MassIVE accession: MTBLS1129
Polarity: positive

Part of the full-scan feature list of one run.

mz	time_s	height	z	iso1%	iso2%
138.049	106	4.9e3	-	-	-
220.999	106	4.6e3	-	-	-
293.072	106	4.5e3	-	-	-
275.073	106	3.2e4	1	11	-
134.117	106	1.5e4	1	8	-
123.053	107	1.0e4	-	-	-
291.069	108	2.6e4	-	-	-
350.661	108	9.6e3	2	39	-
232.927	108	6.0e3	-	-	-
272.933	108	5.8e3	-	-	-
290.945	109	8.1e3	-	-	-
297.107	109	7.0e3	-	-	-
294.045	109	6.2e3	2	26	-
232.930	109	6.0e3	-	-	-
469.104	109	5.6e3	1	19	-
453.120	109	4.6e3	-	-	-
192.065	110	5.1e3	-	-	-
594.300	110	1.2e4	-	-	-
319.635	110	1.0e4	-	-	-
255.945	110	9.5e3	-	-	-
154.988	110	6.8e3	-	-	-
246.206	110	5.0e3	-	-	-
167.013	110	1.0e4	-	-	-
616.277	110	6.8e3	1	28	-
638.259	110	4.9e3	1	36	-
126.990	110	4.9e3	-	-	-
499.114	111	4.8e3	-	-	-
469.197	111	4.7e3	-	-	-
467.573	111	6.6e3	-	-	-
486.549	111	6.6e3	-	-	-
136.062	112	3.2e4	-	-	-
334.518	112	2.7e4	-	-	-
668.028	112	2.5e4	-	-	-
338.049	112	1.6e4	2	30	-
278.071	112	1.5e4	2	25	-
388.010	112	1.4e4	2	30	-
397.013	112	9.9e3	-	-	-
652.059	112	9.2e3	-	-	-
383.013	112	9.0e3	-	-	-
660.570	112	5.8e3	-	-	-
345.223	112	5.1e3	1	36	-
675.089	112	4.8e3	-	-	-
375.552	112	4.6e3	-	-	-
330.060	112	9.2e3	-	-	-
263.354	112	8.6e3	3	32	-
347.047	112	8.5e3	-	-	-
374.007	112	7.9e3	2	26	-
269.354	112	5.3e3	-	-	-
268.103	112	5.2e3	-	-	-
396.506	112	4.9e3	-	-	-
124.086	112	4.4e3	-	-	-
464.080	113	2.2e4	1	15	-
556.005	113	1.9e4	-	-	-
335.057	113	1.6e4	2	21	-
518.057	113	1.4e4	1	18	-
153.041	113	1.4e4	-	-	-
324.056	113	9.1e3	-	-	-
420.078	113	7.9e3	-	-	-
247.167	113	4.6e3	-	-	-
363.036	113	9.4e3	2	26	-
396.008	113	5.9e3	-	-	-
405.011	113	5.4e3	-	-	-
373.007	113	5.2e3	-	-	-
135.030	113	5.1e3	-	-	-
574.016	113	5.1e3	-	-	-
558.059	113	4.7e3	-	-	-
498.552	113	1.9e4	2	47	-
517.528	113	6.7e3	-	-	-
659.235	114	1.6e4	1	24	-
254.161	114	8.8e3	-	-	-
487.575	114	6.4e3	2	33	-
490.568	114	4.8e3	-	-	-
498.557	114	1.7e4	2	54	-
487.040	114	1.1e4	-	-	-
468.066	114	9.1e3	-	-	-
821.286	114	6.9e3	1	35	-
355.531	114	5.7e3	-	-	-
506.015	114	4.5e3	-	-	-
149.060	114	3.5e4	1	10	-
102.046	114	2.7e4	-	-	-
654.095	114	2.4e4	1	22	-
91.054	114	2.2e4	1	10	-
119.072	114	1.8e4	-	-	-
131.049	114	1.5e4	1	14	-
93.069	114	1.4e4	1	9	-
267.029	114	1.4e4	-	-	-
188.067	114	1.3e4	1	10	-
204.033	114	9.4e3	-	-	-
120.868	114	9.3e3	-	-	-
302.000	114	9.2e3	-	-	-
346.526	114	8.8e3	-	-	-
117.057	114	6.6e3	-	-	-
692.044	114	6.2e3	-	-	-
263.068	114	6.0e3	-	-	-
245.058	114	4.7e3	-	-	-
77.039	114	1.3e4	-	-	-
333.991	114	9.5e3	-	-	-
234.059	114	8.1e3	-	-	-
468.071	114	6.7e3	-	-	-
210.051	114	5.5e3	-	-	-
339.067	115	5.3e3	-	-	-
550.118	115	2.6e4	1	21	-
294.537	115	1.2e4	-	-	-
439.597	115	9.3e3	-	-	-
588.065	115	5.9e3	-	-	-
491.586	115	5.5e3	2	38	-
589.140	115	3.3e4	1	19	-
314.047	115	1.2e4	2	30	-
476.036	115	1.1e4	-	-	-
447.056	115	7.3e3	-	-	-
315.058	115	6.4e3	-	-	-
306.052	116	2.6e4	2	21	-
573.146	116	2.4e4	1	20	-
462.103	116	1.8e4	1	17	-
348.070	116	4.8e3	-	-	-
367.150	116	3.2e4	1	18	-
298.115	116	2.3e4	-	-	-
440.091	116	1.3e4	2	32	-
357.248	116	4.4e3	-	-	-
549.281	116	1.7e4	1	22	12
459.065	116	8.3e3	-	-	-
385.716	116	6.9e3	2	50	-
244.165	116	5.3e3	-	-	-
449.734	116	4.5e3	-	-	-
440.970	117	2.0e4	2	45	-
441.219	117	1.9e4	-	-	-
587.617	117	1.6e4	3	85	-
450.456	117	9.2e3	-	-	-
600.605	117	5.7e3	-	-	-
593.302	117	2.1e4	1	27	-
392.709	117	6.8e3	-	-	-
285.169	117	6.3e3	2	38	-
480.255	117	9.8e3	-	-	-
257.979	117	5.9e3	-	-	-
240.102	118	1.4e4	1	16	-
447.550	118	6.4e3	-	-	-
262.083	118	5.0e3	-	-	-
488.236	118	6.4e3	-	-	-
299.082	118	5.7e3	-	-	-
305.087	118	3.4e4	1	12	-
574.132	118	3.2e4	-	-	-
306.542	118	1.6e4	-	-	-
321.059	118	7.2e3	-	-	-
315.546	118	6.4e3	-	-	-
328.697	119	8.5e3	2	38	-
368.974	119	7.1e3	-	-	-
534.214	119	1.3e4	2	53	-
368.722	119	1.2e4	2	42	-
523.223	119	1.1e4	2	49	-
327.050	119	6.5e3	-	-	-
590.124	119	6.2e3	-	-	-
295.181	119	5.5e3	-	-	-
282.122	119	1.2e4	-	-	-
364.874	120	8.1e3	3	65	-
272.166	121	5.5e3	-	-	-
129.979	121	4.6e3	-	-	-
316.052	121	3.3e4	-	-	-
402.244	121	3.2e4	-	-	-
88.951	121	3.1e4	-	-	-
198.939	121	2.1e4	-	-	-
188.917	121	1.5e4	-	-	-
318.877	121	1.4e4	-	-	-
231.907	121	1.2e4	-	-	-
77.037	121	1.2e4	-	-	-
350.830	121	1.1e4	-	-	-
100.110	121	1.0e4	-	-	-
259.988	121	9.3e3	-	-	-
337.200	121	7.8e3	-	-	-
101.950	121	6.7e3	-	-	-
558.282	121	6.5e3	-	-	-
185.023	121	8.3e3	-	-	-
165.047	121	7.0e3	-	-	-
272.933	121	6.2e3	-	-	-
430.231	122	1.1e4	1	25	-
334.650	122	7.2e3	-	-	-
370.730	122	4.5e3	-	-	-
427.226	122	3.3e4	2	45	-
315.679	122	3.1e4	-	-	-
326.143	122	6.0e3	-	-	-
630.342	122	5.1e3	-	-	-
416.497	122	4.6e3	3	63	-
316.176	122	1.7e4	2	26	-
176.554	122	4.7e3	-	-	-
335.148	123	5.4e3	-	-	-
201.122	123	5.2e3	-	-	-
616.314	123	4.9e3	-	-	-
247.128	123	8.9e3	-	-	-
113.963	123	2.5e4	1	5	-
118.122	123	7.7e3	-	-	-
255.942	124	1.1e4	-	-	-
290.946	124	7.5e3	-	-	-
572.525	124	6.0e3	2	70	-
295.127	124	5.5e3	-	-	-
572.769	124	7.1e3	-	-	-
391.186	124	4.4e3	-	-	-
236.995	125	4.6e3	-	-	-
318.166	125	1.2e4	-	-	-
172.309	126	9.3e3	-	-	-
356.104	126	1.3e4	-	-	-
220.117	127	1.4e4	-	-	-
195.123	127	1.2e4	-	-	-
363.553	127	5.0e3	-	-	-
233.077	127	1.0e4	-	-	-
257.975	127	7.1e3	-	-	-
480.135	127	6.5e3	-	-	-
516.089	127	9.3e3	2	45	-
352.151	127	5.5e3	-	-	-
497.116	128	9.0e3	2	43	-
218.974	128	5.2e3	-	-	-
384.116	128	3.3e4	1	15	-
334.112	128	1.5e4	1	15	-
180.088	128	7.1e3	-	-	-
236.999	128	4.7e3	-	-	-
460.193	128	6.5e3	-	-	-
300.687	128	4.6e3	2	45	-
424.195	129	3.0e4	2	39	-
402.212	129	7.1e3	-	-	-
413.201	129	6.5e3	2	37	-
803.413	129	6.3e3	-	-	-
432.180	129	4.7e3	-	-	-
247.128	129	3.6e4	1	9	-
307.504	129	8.3e3	3	46	-
201.123	129	8.0e3	-	-	-
229.118	129	5.8e3	-	-	-
255.945	129	1.2e4	-	-	-
286.106	129	7.1e3	-	-	-
533.250	129	5.4e3	-	-	-
624.813	130	5.0e3	2	57	-
232.154	130	2.0e4	-	-	-
431.534	130	1.3e4	3	47	-
635.806	130	8.4e3	2	69	-
219.053	130	8.3e3	-	-	-
157.083	130	5.1e3	-	-	-
243.133	131	8.6e3	-	-	-
236.070	131	7.5e3	-	-	-
202.013	131	5.1e3	-	-	-
128.019	131	1.6e4	-	-	-
272.933	131	7.6e3	-	-	-
239.966	131	6.1e3	-	-	-
408.883	131	1.1e4	3	65	-
218.151	132	7.4e3	-	-	-
343.128	132	7.2e3	2	32	-
517.747	132	4.7e3	2	59	-
207.109	132	1.4e4	-	-	-
126.990	132	5.8e3	-	-	-
232.924	132	5.5e3	-	-	-
341.978	132	5.0e3	-	-	-
341.780	132	4.8e3	-	-	-
426.973	132	4.7e3	-	-	-
460.720	132	5.1e3	-	-	-
427.223	132	4.6e3	1	38	-
432.702	133	6.9e3	2	62	-
543.275	133	5.7e3	-	-	-
408.937	133	5.2e3	-	-	-
593.327	133	1.5e4	1	30	-
334.158	133	1.5e4	1	16	-
120.080	133	7.3e3	-	-	-
646.321	133	4.9e3	2	74	-
446.261	133	1.7e4	1	31	-
316.142	133	1.2e4	2	33	-
517.258	134	2.3e4	1	25	-
384.184	134	1.6e4	2	37	-
729.413	134	1.1e4	1	35	-
630.341	134	7.4e3	-	-	-
213.157	134	5.0e3	-	-	-
472.757	134	2.0e4	2	42	-
689.852	134	8.3e3	2	73	-
356.209	134	6.8e3	-	-	-
690.351	134	7.1e3	-	-	-
309.990	135	9.2e3	-	-	-
402.189	135	7.6e3	2	37	-
169.046	135	1.4e4	-	-	-
104.518	135	1.0e4	-	-	-
314.968	135	8.8e3	-	-	-
466.986	135	8.4e3	-	-	-
499.097	135	8.3e3	-	-	-
211.062	135	8.3e3	-	-	-
231.017	135	8.2e3	-	-	-
346.034	135	4.8e3	-	-	-
192.050	135	4.6e3	-	-	-
129.053	135	4.5e3	-	-	-
369.017	135	3.1e4	1	14	-
203.022	135	3.1e4	1	7	-
515.072	135	2.3e4	1	23	-
228.072	135	2.2e4	-	-	-
242.011	135	2.2e4	-	-	-
208.027	135	1.9e4	-	-	-
167.012	135	1.9e4	-	-	-
113.524	135	1.8e4	-	-	-
353.045	135	1.8e4	-	-	-
122.527	135	1.3e4	-	-	-
157.035	135	1.0e4	-	-	-
532.285	135	7.7e3	-	-	-
266.648	135	7.4e3	-	-	-
480.261	135	7.3e3	2	49	-
429.039	135	7.2e3	-	-	-
387.026	135	6.9e3	-	-	-
212.059	135	6.0e3	-	-	-
328.000	135	5.9e3	-	-	-
405.198	135	5.6e3	-	-	-
90.524	135	5.4e3	-	-	-
403.875	135	5.4e3	-	-	-
194.018	135	5.3e3	-	-	-
390.209	135	5.3e3	-	-	-
415.022	135	5.0e3	-	-	-
191.028	135	4.8e3	-	-	-
398.093	135	4.7e3	-	-	-
294.014	135	4.7e3	-	-	-
213.006	135	4.6e3	-	-	-
536.804	135	4.4e3	-	-	-
586.337	136	1.3e4	2	64	-
268.965	136	1.1e4	-	-	-
378.732	136	4.8e3	2	49	-
466.216	136	4.6e3	-	-	-
279.092	136	8.2e3	-	-	-
270.191	136	6.8e3	-	-	-
477.255	136	5.7e3	-	-	-
476.761	136	1.8e4	-	-	-
318.179	136	1.0e4	-	-	-
449.730	136	7.5e3	-	-	-
318.509	136	5.2e3	-	-	-
462.216	137	6.0e3	3	58	-
440.703	137	4.7e3	-	-	-
340.683	137	1.5e4	2	37	-
397.706	137	1.5e4	2	44	-
273.951	138	7.3e3	-	-	-
101.949	138	4.4e3	-	-	-
142.976	138	2.8e4	-	-	-
136.062	138	1.9e4	-	-	-
239.149	138	1.4e4	-	-	-
392.961	138	6.4e3	-	-	-
147.035	138	4.6e3	-	-	-
255.945	138	1.2e4	-	-	-
320.077	138	1.1e4	-	-	-
239.966	138	6.3e3	-	-	-
392.709	138	6.3e3	2	44	-
231.907	138	5.9e3	-	-	-
375.191	138	5.3e3	-	-	-
494.007	138	6.5e3	-	-	-
494.256	138	6.3e3	-	-	-
375.185	138	6.1e3	-	-	-
504.233	138	5.5e3	-	-	-
236.999	138	5.2e3	-	-	-
257.975	139	6.3e3	-	-	-
348.177	139	1.5e4	1	16	-
589.300	139	7.1e3	2	56	-
557.751	139	5.8e3	2	74	-
439.208	139	4.9e3	-	-	-
439.459	139	4.8e3	-	-	-
217.083	139	4.5e3	-	-	-
166.123	140	3.5e4	1	9	-
229.155	140	2.0e4	-	-	-
346.222	140	1.6e4	-	-	-
188.318	140	3.5e4	-	-	-
289.049	140	2.3e4	-	-	-
130.064	140	2.1e4	-	-	-
142.065	140	2.0e4	-	-	-
133.087	140	1.5e4	-	-	-
306.039	140	1.1e4	-	-	-
243.685	140	1.0e4	-	-	-
160.074	140	9.3e3	-	-	-
341.012	140	5.7e3	-	-	-
302.082	140	4.9e3	-	-	-
290.056	140	4.4e3	-	-	-
227.078	140	1.8e4	-	-	-
243.044	140	1.1e4	1	16	-
160.078	140	7.6e3	-	-	-
373.001	140	7.3e3	-	-	-
91.054	140	7.1e3	-	-	-
284.068	140	6.7e3	-	-	-
447.134	140	6.5e3	-	-	-
414.904	141	6.6e3	-	-	-
416.240	141	7.2e3	1	22	-
415.248	141	5.2e3	-	-	-
708.363	142	1.1e4	2	43	-
566.899	142	8.1e3	-	-	-
708.112	142	7.0e3	2	134	-
574.479	142	4.7e3	-	-	-
255.942	142	1.2e4	-	-	-
566.890	142	8.0e3	-	-	-
567.094	142	6.6e3	-	-	-
566.687	142	6.0e3	-	-	-
529.280	142	5.7e3	-	-	-
567.298	142	5.7e3	-	-	-
456.516	142	5.0e3	-	-	-
272.933	142	7.4e3	-	-	-
441.329	143	1.2e4	-	-	-
221.169	143	1.1e4	-	-	-
297.669	143	8.2e3	-	-	-
273.955	143	8.1e3	-	-	-
577.265	143	7.9e3	-	-	-
236.073	143	5.4e3	-	-	-
114.091	143	1.2e4	-	-	-
185.022	143	7.7e3	-	-	-
281.113	143	1.3e4	-	-	-
534.287	143	1.8e4	-	-	-
400.969	143	1.0e4	2	40	-
401.222	143	1.0e4	-	-	-
480.776	143	7.8e3	-	-	-
534.957	143	7.7e3	-	-	-
